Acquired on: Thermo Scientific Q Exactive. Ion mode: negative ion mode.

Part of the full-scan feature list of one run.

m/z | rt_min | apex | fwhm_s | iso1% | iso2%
438.485 | 7.00 | 3.2e5 | 40 | - | -
838.673 | 7.00 | 3.1e5 | 31 | 88 | -
428.320 | 7.00 | 3.0e5 | 36 | - | -
445.988 | 7.00 | 2.9e5 | 43 | - | -
622.000 | 7.00 | 2.7e5 | 46 | - | -
784.339 | 7.00 | 2.6e5 | 16 | - | -
597.495 | 7.00 | 2.6e5 | 20 | - | -
542.494 | 7.00 | 2.5e5 | 11 | - | -
501.654 | 7.00 | 2.5e5 | 8 | - | -
359.979 | 7.00 | 2.5e5 | 26 | - | -
277.478 | 7.00 | 2.4e5 | 13 | - | -
300.985 | 7.00 | 2.4e5 | 17 | - | -
553.991 | 7.00 | 2.2e5 | 17 | - | -
274.483 | 7.00 | 2.1e5 | 17 | - | -
595.498 | 7.00 | 2.1e5 | 24 | - | -
443.991 | 7.00 | 2.1e5 | 16 | - | -
658.667 | 7.00 | 2.1e5 | 20 | - | -
479.992 | 7.00 | 2.1e5 | 23 | - | -
677.000 | 7.00 | 2.1e5 | 11 | 42 | 78
543.493 | 7.00 | 2.1e5 | 31 | - | -
875.339 | 7.00 | 1.9e5 | 10 | - | -
541.496 | 7.00 | 1.8e5 | 13 | - | -
429.652 | 7.00 | 1.8e5 | 30 | - | -
545.490 | 7.00 | 1.8e5 | 14 | 52 | -
640.333 | 7.00 | 1.7e5 | 24 | - | -
800.675 | 7.00 | 1.7e5 | 16 | - | -
568.997 | 7.00 | 1.7e5 | 29 | - | -
781.675 | 7.00 | 1.6e5 | 21 | - | -
459.994 | 7.00 | 1.6e5 | 50 | - | -
425.657 | 7.00 | 1.6e5 | 18 | - | -
571.992 | 7.00 | 1.6e5 | 18 | - | -
599.492 | 7.00 | 1.6e5 | 14 | 56 | -
640.999 | 7.00 | 1.6e5 | 21 | - | -
639.667 | 7.00 | 1.5e5 | 8 | - | -
764.673 | 7.00 | 1.5e5 | 24 | - | -
479.326 | 7.00 | 1.5e5 | 16 | - | -
386.481 | 7.00 | 1.5e5 | 20 | - | -
588.661 | 7.00 | 1.5e5 | 23 | - | -
433.493 | 7.00 | 1.4e5 | 11 | - | -
307.974 | 7.00 | 1.4e5 | 77 | - | -
172.098 | 7.00 | 1.4e5 | 18 | - | -
642.996 | 7.00 | 1.4e5 | 20 | - | -
661.329 | 7.00 | 1.3e5 | 21 | - | -
692.005 | 7.00 | 1.3e5 | 27 | - | -
836.510 | 7.00 | 1.3e5 | 16 | - | -
657.336 | 7.00 | 1.3e5 | 16 | - | -
767.336 | 7.00 | 1.3e5 | 23 | - | -
803.336 | 7.00 | 1.3e5 | 13 | - | -
514.661 | 7.00 | 1.3e5 | 23 | - | -
643.662 | 7.00 | 1.3e5 | 19 | - | -
621.002 | 7.00 | 1.2e5 | 31 | - | -
768.002 | 7.00 | 1.2e5 | 29 | - | -
447.985 | 7.00 | 1.2e5 | 17 | - | -
461.658 | 7.00 | 1.2e5 | 34 | - | -
606.995 | 7.00 | 1.1e5 | 21 | - | -
728.006 | 7.00 | 1.1e5 | 26 | - | -
443.325 | 7.00 | 1.1e5 | 43 | - | -
698.662 | 7.00 | 1.0e5 | 50 | - | -
486.496 | 7.00 | 1.0e5 | 49 | - | -
478.661 | 7.00 | 9.8e4 | 26 | - | -
356.483 | 7.00 | 9.8e4 | 24 | - | -
918.509 | 7.00 | 9.6e4 | 23 | - | -
430.317 | 7.00 | 9.5e4 | 26 | - | -
223.074 | 7.00 | 9.2e4 | 8 | - | -
411.318 | 7.00 | 9.1e4 | 23 | - | -
328.983 | 7.00 | 9.1e4 | 29 | - | -
622.666 | 7.00 | 9.1e4 | 6 | - | -
355.485 | 7.00 | 8.8e4 | 17 | - | -
440.482 | 7.00 | 8.8e4 | 24 | - | -
392.319 | 7.00 | 8.5e4 | 31 | - | -
764.007 | 7.00 | 8.4e4 | 60 | - | -
603.666 | 7.00 | 8.1e4 | 13 | - | -
330.980 | 7.00 | 8.0e4 | 34 | - | -
691.340 | 7.00 | 7.7e4 | 26 | - | -
925.013 | 7.00 | 7.6e4 | 18 | - | -
763.341 | 7.00 | 7.0e4 | 7 | - | -
703.502 | 7.00 | 6.9e4 | 17 | - | -
110.917 | 7.02 | 4.0e5 | 47 | - | -
164.012 | 7.02 | 3.0e5 | 10 | - | -
596.497 | 7.02 | 2.7e5 | 27 | - | -
551.329 | 7.02 | 2.6e5 | 47 | - | -
413.981 | 7.02 | 1.8e5 | 21 | - | -
439.484 | 7.02 | 1.8e5 | 21 | - | -
493.486 | 7.02 | 1.7e5 | 26 | - | -
569.995 | 7.02 | 1.7e5 | 73 | - | -
594.499 | 7.02 | 1.5e5 | 21 | - | -
291.210 | 7.02 | 1.2e5 | 23 | - | -
196.973 | 7.02 | 1.2e5 | 33 | - | -
840.670 | 7.02 | 1.2e5 | 11 | 99 | -
166.009 | 7.02 | 1.2e5 | 7 | - | -
278.477 | 7.02 | 1.1e5 | 23 | - | -
147.066 | 7.02 | 9.7e4 | 61 | - | -
176.953 | 7.02 | 9.7e4 | 50 | - | -
178.950 | 7.02 | 9.5e4 | 112 | - | -
820.338 | 7.02 | 9.2e4 | 27 | - | -
468.981 | 7.02 | 8.8e4 | 46 | - | -
192.067 | 7.02 | 8.0e4 | 28 | - | -
231.953 | 7.02 | 7.9e4 | 18 | - | -
129.940 | 7.02 | 7.8e4 | 54 | - | -
194.976 | 7.02 | 7.2e4 | 73 | - | -
201.967 | 7.02 | 6.3e4 | 64 | - | -
112.999 | 7.05 | 4.1e5 | 14 | - | -
159.086 | 7.05 | 4.0e5 | 11 | - | -
158.082 | 7.05 | 3.6e5 | 14 | - | -
837.009 | 7.05 | 3.6e5 | 49 | 94 | -
129.019 | 7.05 | 2.6e5 | 16 | - | -
622.998 | 7.05 | 2.5e5 | 30 | - | -
203.043 | 7.05 | 2.0e5 | 8 | - | -
625.994 | 7.05 | 2.0e5 | 26 | - | -
458.996 | 7.05 | 1.8e5 | 24 | - | -
121.033 | 7.05 | 1.6e5 | 36 | - | -
163.040 | 7.05 | 1.4e5 | 11 | - | -
360.978 | 7.05 | 1.3e5 | 29 | - | -
146.046 | 7.05 | 1.1e5 | 7 | - | -
115.004 | 7.05 | 1.0e5 | 17 | - | -
122.045 | 7.05 | 9.6e4 | 10 | - | -
319.241 | 7.05 | 9.5e4 | 13 | - | -
919.507 | 7.05 | 9.4e4 | 27 | - | -
758.501 | 7.05 | 8.9e4 | 11 | - | -
120.049 | 7.05 | 8.8e4 | 7 | - | -
143.970 | 7.05 | 8.1e4 | 43 | - | -
199.098 | 7.05 | 7.9e4 | 29 | - | -
180.947 | 7.05 | 7.7e4 | 11 | - | -
756.505 | 7.05 | 7.4e4 | 24 | - | -
329.093 | 7.07 | 3.5e5 | 11 | - | -
198.954 | 7.07 | 3.4e5 | 27 | - | -
145.070 | 7.07 | 2.2e5 | 11 | - | -
130.051 | 7.07 | 1.9e5 | 20 | - | -
165.078 | 7.07 | 1.9e5 | 13 | - | -
201.113 | 7.07 | 1.8e5 | 16 | - | -
127.015 | 7.07 | 1.7e5 | 33 | - | -
157.051 | 7.07 | 1.3e5 | 18 | - | -
215.129 | 7.07 | 1.2e5 | 17 | - | -
193.070 | 7.07 | 1.0e5 | 18 | - | -
127.076 | 7.07 | 9.9e4 | 24 | - | -
156.030 | 7.07 | 8.7e4 | 14 | - | -
213.045 | 7.07 | 7.4e4 | 6 | - | -
144.030 | 7.07 | 7.3e4 | 14 | - | -
257.925 | 7.07 | 7.0e4 | 13 | - | -
103.040 | 7.09 | 2.8e5 | 20 | - | -
98.025 | 7.09 | 2.2e5 | 33 | - | -
144.067 | 7.09 | 2.2e5 | 13 | - | -
179.038 | 7.09 | 2.0e5 | 7 | - | -
127.989 | 7.09 | 1.5e5 | 14 | - | -
185.082 | 7.09 | 1.5e5 | 24 | - | -
171.066 | 7.09 | 1.4e5 | 27 | - | -
198.935 | 7.09 | 1.2e5 | 13 | - | -
125.097 | 7.09 | 1.1e5 | 26 | - | -
200.932 | 7.09 | 1.0e5 | 20 | - | -
197.958 | 7.09 | 9.3e4 | 24 | - | -
126.056 | 7.09 | 8.4e4 | 20 | - | -
170.082 | 7.09 | 6.1e4 | 17 | - | -
162.056 | 7.09 | 5.9e4 | 13 | - | -
99.045 | 7.09 | 5.1e4 | 26 | - | -
170.046 | 7.09 | 4.7e4 | 19 | - | -
96.922 | 7.12 | 4.2e5 | 17 | - | -
279.233 | 7.12 | 3.0e5 | 131 | - | -
74.024 | 7.12 | 2.6e5 | 64 | - | -
126.031 | 7.12 | 2.4e5 | 31 | 16 | -
143.071 | 7.12 | 1.6e5 | 30 | - | -
108.902 | 7.12 | 1.4e5 | 21 | - | -
144.870 | 7.12 | 1.4e5 | 13 | - | -
146.867 | 7.12 | 1.3e5 | 14 | - | -
137.024 | 7.12 | 1.2e5 | 36 | - | -
186.113 | 7.12 | 8.7e4 | 32 | - | -
112.040 | 7.12 | 8.6e4 | 13 | - | -
117.056 | 7.12 | 8.5e4 | 29 | - | -
113.061 | 7.12 | 7.5e4 | 21 | - | -
185.118 | 7.12 | 6.5e4 | 26 | - | -
145.087 | 7.12 | 5.8e4 | 24 | - | -
152.047 | 7.12 | 4.8e4 | 23 | - | -
128.010 | 7.12 | 4.4e4 | 17 | - | -
199.134 | 7.12 | 4.3e4 | 26 | - | -
87.045 | 7.14 | 3.6e5 | 32 | - | -
135.045 | 7.14 | 2.6e5 | 27 | - | -
218.093 | 7.14 | 1.8e5 | 59 | - | -
157.087 | 7.14 | 1.6e5 | 33 | - | -
118.969 | 7.14 | 1.6e5 | 26 | - | -
130.889 | 7.14 | 1.5e5 | 10 | - | -
128.892 | 7.14 | 1.5e5 | 9 | - | -
131.071 | 7.14 | 1.1e5 | 36 | - | -
151.040 | 7.14 | 1.0e5 | 29 | - | -
464.302 | 7.14 | 9.6e4 | 6 | - | -
220.971 | 7.14 | 9.3e4 | 13 | - | -
128.072 | 7.14 | 7.7e4 | 20 | - | -
141.092 | 7.14 | 7.1e4 | 27 | - | -
86.025 | 7.14 | 6.4e4 | 27 | - | -
335.125 | 7.14 | 6.2e4 | 13 | - | -
111.009 | 7.14 | 4.8e4 | 24 | - | -
166.062 | 7.14 | 4.4e4 | 33 | - | -
165.056 | 7.14 | 4.1e4 | 26 | - | -
208.061 | 7.14 | 3.9e4 | 7 | - | -
107.050 | 7.14 | 3.8e4 | 26 | - | -
255.103 | 7.14 | 3.6e4 | 39 | - | -
138.056 | 7.16 | 4.2e5 | 11 | 7 | -
330.919 | 7.16 | 4.2e5 | 10 | 23 | 43
258.921 | 7.16 | 3.3e5 | 16 | - | -
98.967 | 7.16 | 3.1e5 | 23 | - | -
130.957 | 7.16 | 3.0e5 | 16 | - | -
287.034 | 7.16 | 2.3e5 | 7 | - | -
171.103 | 7.16 | 2.2e5 | 29 | 15 | -
276.978 | 7.16 | 1.7e5 | 7 | - | -
128.999 | 7.16 | 1.7e5 | 18 | - | -
144.045 | 7.16 | 1.7e5 | 27 | - | -
108.045 | 7.16 | 1.6e5 | 13 | - | -
129.050 | 7.16 | 1.2e5 | 37 | - | -
276.932 | 7.16 | 1.1e5 | 18 | - | -
323.011 | 7.16 | 9.9e4 | 9 | - | -
137.036 | 7.16 | 9.8e4 | 29 | - | -
130.996 | 7.16 | 9.6e4 | 21 | - | -
164.838 | 7.16 | 9.1e4 | 10 | - | -
329.923 | 7.16 | 9.0e4 | 11 | - | -
94.030 | 7.16 | 9.0e4 | 27 | - | -
188.023 | 7.16 | 8.8e4 | 13 | - | -
166.836 | 7.16 | 8.0e4 | 9 | - | -
82.030 | 7.16 | 7.4e4 | 100 | - | -
222.991 | 7.16 | 6.8e4 | 7 | - | -
89.051 | 7.16 | 6.8e4 | 24 | - | -
160.040 | 7.16 | 6.7e4 | 11 | - | -
168.136 | 7.16 | 6.0e4 | 9 | - | -
159.103 | 7.16 | 5.9e4 | 26 | - | -
112.015 | 7.16 | 5.2e4 | 24 | - | -
167.997 | 7.16 | 5.0e4 | 13 | - | -
211.036 | 7.16 | 4.9e4 | 23 | - | -
167.054 | 7.16 | 4.4e4 | 14 | - | -
92.957 | 7.16 | 4.4e4 | 13 | - | -
365.012 | 7.16 | 4.3e4 | 7 | - | -
222.077 | 7.16 | 4.0e4 | 6 | - | -
153.030 | 7.16 | 3.8e4 | 29 | - | -
171.056 | 7.16 | 3.7e4 | 17 | - | -
115.041 | 7.16 | 3.7e4 | 32 | - | -
95.976 | 7.16 | 3.7e4 | 48 | - | -
157.908 | 7.19 | 3.6e5 | 7 | - | -
236.045 | 7.19 | 3.4e5 | 10 | - | -
173.004 | 7.19 | 3.2e5 | 16 | - | -
184.927 | 7.19 | 2.9e5 | 7 | - | -
135.895 | 7.19 | 2.9e5 | 19 | - | -
158.061 | 7.19 | 2.8e5 | 27 | - | -
164.839 | 7.19 | 2.5e5 | 10 | - | -
162.842 | 7.19 | 2.4e5 | 10 | - | -
148.040 | 7.19 | 2.2e5 | 27 | - | -
150.887 | 7.19 | 2.0e5 | 16 | - | -
220.031 | 7.19 | 1.8e5 | 13 | - | -
312.909 | 7.19 | 1.6e5 | 14 | 26 | 41
269.212 | 7.19 | 1.4e5 | 52 | - | -
175.001 | 7.19 | 1.1e5 | 13 | - | -
223.029 | 7.19 | 1.1e5 | 9 | - | -
132.954 | 7.19 | 1.1e5 | 11 | - | -
329.081 | 7.19 | 9.6e4 | 6 | - | -
162.020 | 7.19 | 9.6e4 | 93 | - | -
136.040 | 7.19 | 7.9e4 | 24 | - | -
114.056 | 7.19 | 7.2e4 | 26 | - | -
205.047 | 7.19 | 7.2e4 | 10 | - | -
166.835 | 7.19 | 7.1e4 | 10 | - | -
120.045 | 7.19 | 6.9e4 | 17 | - | -
278.975 | 7.19 | 6.8e4 | 7 | - | -
300.968 | 7.19 | 6.0e4 | 10 | - | -
137.987 | 7.19 | 5.9e4 | 9 | - | -
118.030 | 7.19 | 5.8e4 | 29 | - | -
227.023 | 7.19 | 5.1e4 | 7 | - | -
194.046 | 7.19 | 5.1e4 | 13 | - | -
339.200 | 7.19 | 5.0e4 | 27 | - | -
297.153 | 7.19 | 5.0e4 | 86 | - | -
72.993 | 7.19 | 4.9e4 | 40 | - | -
123.020 | 7.19 | 4.7e4 | 9 | - | -
311.912 | 7.19 | 4.7e4 | 7 | - | -
231.062 | 7.19 | 4.7e4 | 6 | - | -
176.982 | 7.19 | 4.3e4 | 7 | - | -
124.040 | 7.19 | 4.1e4 | 86 | - | -
104.035 | 7.19 | 4.1e4 | 9 | - | -
203.046 | 7.19 | 4.0e4 | 23 | - | -
155.108 | 7.19 | 3.9e4 | 26 | - | -
222.968 | 7.19 | 3.9e4 | 13 | - | -
132.045 | 7.19 | 3.8e4 | 20 | - | -
138.020 | 7.21 | 4.0e5 | 27 | - | -
210.932 | 7.21 | 3.9e5 | 19 | - | -
284.268 | 7.21 | 3.2e5 | 53 | - | -
268.801 | 7.21 | 2.3e5 | 14 | - | -
205.050 | 7.21 | 2.1e5 | 17 | - | -
253.217 | 7.21 | 2.0e5 | 88 | - | -
129.092 | 7.21 | 2.0e5 | 27 | - | -
152.884 | 7.21 | 1.9e5 | 17 | - | -
241.217 | 7.21 | 1.6e5 | 115 | - | -
187.039 | 7.21 | 1.4e5 | 14 | - | -
266.804 | 7.21 | 1.4e5 | 13 | - | -
89.043 | 7.21 | 1.4e5 | 37 | - | -
210.842 | 7.21 | 1.3e5 | 13 | - | -
225.026 | 7.21 | 1.2e5 | 9 | - | -
74.962 | 7.21 | 1.0e5 | 67 | - | -
137.892 | 7.21 | 9.9e4 | 17 | - | -
209.934 | 7.21 | 9.4e4 | 17 | - | -
215.010 | 7.21 | 8.4e4 | 192 | - | -
207.047 | 7.21 | 7.5e4 | 14 | - | -
233.045 | 7.21 | 7.5e4 | 13 | - | -
192.030 | 7.21 | 6.5e4 | 11 | - | -
145.041 | 7.21 | 6.4e4 | 24 | - | -
280.236 | 7.21 | 6.2e4 | 62 | - | -
149.024 | 7.21 | 5.7e4 | 26 | - | -
326.760 | 7.21 | 5.6e4 | 11 | - | -
165.837 | 7.21 | 5.5e4 | 13 | - | -
272.795 | 7.21 | 5.5e4 | 11 | - | -
189.861 | 7.21 | 5.4e4 | 9 | - | -
151.063 | 7.21 | 4.7e4 | 30 | - | -
80.965 | 7.21 | 4.5e4 | 10 | - | -
244.916 | 7.21 | 4.5e4 | 7 | - | -
328.757 | 7.21 | 4.4e4 | 11 | - | -
228.026 | 7.21 | 4.3e4 | 30 | - | -
189.036 | 7.21 | 4.3e4 | 13 | - | -
263.097 | 7.21 | 4.3e4 | 26 | - | -
76.959 | 7.21 | 4.3e4 | 22 | - | -
173.045 | 7.21 | 4.1e4 | 19 | - | -
211.931 | 7.21 | 4.1e4 | 17 | - | -
192.959 | 7.21 | 3.9e4 | 20 | - | -
284.775 | 7.21 | 3.8e4 | 10 | - | -
96.009 | 7.21 | 3.7e4 | 86 | - | -
143.108 | 7.23 | 4.1e5 | 387 | - | -
243.082 | 7.23 | 3.5e5 | 32 | - | -
154.062 | 7.23 | 2.9e5 | 35 | - | -
74.024 | 7.23 | 2.5e5 | 36 | - | -
250.982 | 7.23 | 2.2e5 | 16 | - | -
270.798 | 7.23 | 1.5e5 | 13 | - | -
132.900 | 7.23 | 1.2e5 | 20 | - | -
141.070 | 7.23 | 8.4e4 | 10 | - | -
250.145 | 7.23 | 6.5e4 | 118 | - | -
135.031 | 7.23 | 6.5e4 | 46 | - | -
130.040 | 7.23 | 6.4e4 | 26 | - | -
303.233 | 7.23 | 6.3e4 | 29 | - | -
102.056 | 7.23 | 6.0e4 | 54 | - | -
154.881 | 7.23 | 5.7e4 | 17 | - | -
265.148 | 7.23 | 5.2e4 | 23 | - | -
163.840 | 7.23 | 5.2e4 | 13 | - | -
246.913 | 7.23 | 4.9e4 | 10 | - | -
265.060 | 7.23 | 4.7e4 | 10 | - | -
293.029 | 7.23 | 3.8e4 | 14 | - | -
196.073 | 7.23 | 3.6e4 | 62 | - | -
172.088 | 7.26 | 3.7e4 | 39 | - | -
227.202 | 7.28 | 2.5e5 | 186 | - | -
227.087 | 7.28 | 1.5e5 | 127 | - | -
263.063 | 7.28 | 1.4e5 | 13 | - | -
252.979 | 7.28 | 8.4e4 | 17 | - | -
232.925 | 7.28 | 7.5e4 | 26 | - | -
298.943 | 7.28 | 7.2e4 | 11 | - | -
286.912 | 7.28 | 6.9e4 | 19 | - | -
183.069 | 7.28 | 4.1e4 | 51 | - | -
219.142 | 7.28 | 4.1e4 | 12 | - | -
81.046 | 7.28 | 4.0e4 | 71 | - | -
135.048 | 7.28 | 3.7e4 | 32 | - | -
106.041 | 7.31 | 2.9e5 | 26 | - | -
152.035 | 7.31 | 2.2e5 | 27 | - | -
213.052 | 7.31 | 6.7e4 | 20 | - | -
250.835 | 7.31 | 5.0e4 | 16 | - | -
220.179 | 7.31 | 3.9e4 | 77 | - | -
111.020 | 7.33 | 2.1e5 | 129 | - | -
79.939 | 7.33 | 7.4e4 | 13 | - | -
182.057 | 7.33 | 6.3e4 | 24 | - | -
128.045 | 7.33 | 4.3e4 | 98 | - | -
248.838 | 7.33 | 4.2e4 | 14 | - | -
243.062 | 7.35 | 3.5e5 | 9 | - | -
76.970 | 7.35 | 3.5e5 | 83 | - | -
235.072 | 7.35 | 1.8e5 | 12 | - | -
121.944 | 7.35 | 1.4e5 | 52 | - | -
235.954 | 7.35 | 1.2e5 | 65 | - | -
94.005 | 7.35 | 1.0e5 | 118 | - | -
110.025 | 7.35 | 6.4e4 | 26 | - | -
132.921 | 7.35 | 4.4e4 | 17 | - | -
303.083 | 7.35 | 3.9e4 | 6 | - | -
119.947 | 7.38 | 3.6e5 | 67 | - | -
306.058 | 7.38 | 1.6e5 | 7 | - | -
98.061 | 7.38 | 1.3e5 | 13 | - | -
95.010 | 7.38 | 5.9e4 | 19 | - | -
142.051 | 7.40 | 3.8e5 | 16 | 8 | -
156.001 | 7.40 | 1.1e5 | 122 | - | -
261.067 | 7.40 | 8.7e4 | 29 | - | -
321.103 | 7.40 | 4.1e4 | 9 | - | -
246.056 | 7.43 | 3.6e5 | 42 | - | -
198.892 | 7.43 | 1.1e5 | 41 | - | -
158.127 | 7.43 | 5.2e4 | 149 | - | -
258.848 | 7.43 | 5.1e4 | 25 | - | -
123.056 | 7.43 | 3.6e4 | 74 | - | -
199.170 | 7.45 | 2.9e5 | 357 | - | -
171.139 | 7.45 | 2.8e5 | 372 | - | -
238.885 | 7.45 | 6.7e4 | 36 | - | -
302.066 | 7.45 | 6.5e4 | 7 | - | -
256.851 | 7.45 | 5.9e4 | 14 | - | -
130.135 | 7.45 | 3.6e4 | 12 | - | -
130.060 | 7.48 | 8.1e4 | 30 | - | -
200.889 | 7.48 | 7.3e4 | 33 | - | -
94.951 | 7.48 | 5.9e4 | 48 | - | -
417.322 | 7.52 | 2.5e5 | 29 | 23 | -
297.244 | 7.52 | 1.6e5 | 32 | - | -
118.051 | 7.52 | 1.4e5 | 7 | - | -
76.031 | 7.52 | 9.2e4 | 9 | - | -
326.111 | 7.52 | 8.3e4 | 15 | - | -
271.228 | 7.52 | 7.2e4 | 33 | - | -
295.228 | 7.52 | 5.3e4 | 32 | - | -
327.233 | 7.52 | 5.1e4 | 9 | - | -
185.076 | 7.52 | 4.1e4 | 16 | - | -
115.070 | 7.55 | 3.2e5 | 131 | - | -
113.055 | 7.55 | 1.4e5 | 275 | - | -
149.047 | 7.55 | 7.7e4 | 43 | - | -
